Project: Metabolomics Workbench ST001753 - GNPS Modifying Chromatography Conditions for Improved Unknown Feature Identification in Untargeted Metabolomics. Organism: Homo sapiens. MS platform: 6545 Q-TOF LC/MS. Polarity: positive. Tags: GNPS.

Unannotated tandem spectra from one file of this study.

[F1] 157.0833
157.0822:6 138.9520:10 127.0524:26 122.9714:18 115.9579:13 113.0540:14 111.9632:14 110.0940:15 96.9377:100 92.9643:6 83.9296:82 80.9625:18 72.9870:18 72.0766:16 68.9411:5 67.9319:8 58.9591:26 52.9479:46 51.9381:15 44.9914:7 41.0385:29

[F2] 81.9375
65.0368:60 53.9403:83 45.9933:40 41.0389:100

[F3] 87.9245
72.9363:18 70.9413:24 70.0638:9 56.9650:25 55.9568:58 55.9342:23 46.9874:100 46.0649:30 44.0502:16 43.9661:5 43.0202:7 42.0345:32

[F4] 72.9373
72.9374:100 56.9646:4 55.9349:75 55.0540:5 45.0345:18

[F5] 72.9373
72.9374:100 57.0572:7 55.9350:79 45.0341:13 43.0187:4 41.0393:7

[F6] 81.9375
80.0575:24 67.0415:100 55.9333:7 54.0338:26 41.0265:44

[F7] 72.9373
72.9373:100 55.9348:55 55.0561:2 45.0343:15 42.0338:2

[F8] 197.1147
176.9848:13 169.0140:25 166.9659:14 164.9955:18 160.9052:10 155.9504:21 153.0665:7 152.8988:6 150.9159:25 148.9516:16 140.0732:48 139.0688:50 138.9648:16 138.9271:8 138.0679:100 133.0517:21 125.0681:7 124.9659:45 123.0202:13 120.9551:11 110.0688:30 109.0769:83 108.9556:36 108.0673:45 81.0316:94 76.9306:8 70.0645:50 42.0345:49

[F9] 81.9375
67.0414:100 53.0386:6 40.9880:36

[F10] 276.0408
271.2762:13 228.8286:6 216.8273:34 216.2142:5 216.1560:100 202.9406:32 201.9958:15 197.8835:16 192.9498:4 188.9301:68 160.9129:6 144.9040:16 142.9562:34 132.9952:9 116.9710:24 110.9638:5 84.0800:22 72.0815:34 70.0659:22

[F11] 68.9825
52.9393:39 51.9849:22 42.0330:13 41.0389:100 40.9871:37

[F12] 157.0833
139.0364:22 138.9498:9 127.0517:5 113.9605:18 111.0538:19 100.9509:4 96.9397:50 86.0601:12 85.0142:13 84.9287:14 83.9304:43 82.9581:8 80.9437:5 59.0052:16 57.0685:9 54.9467:15 52.9484:100 51.9408:21
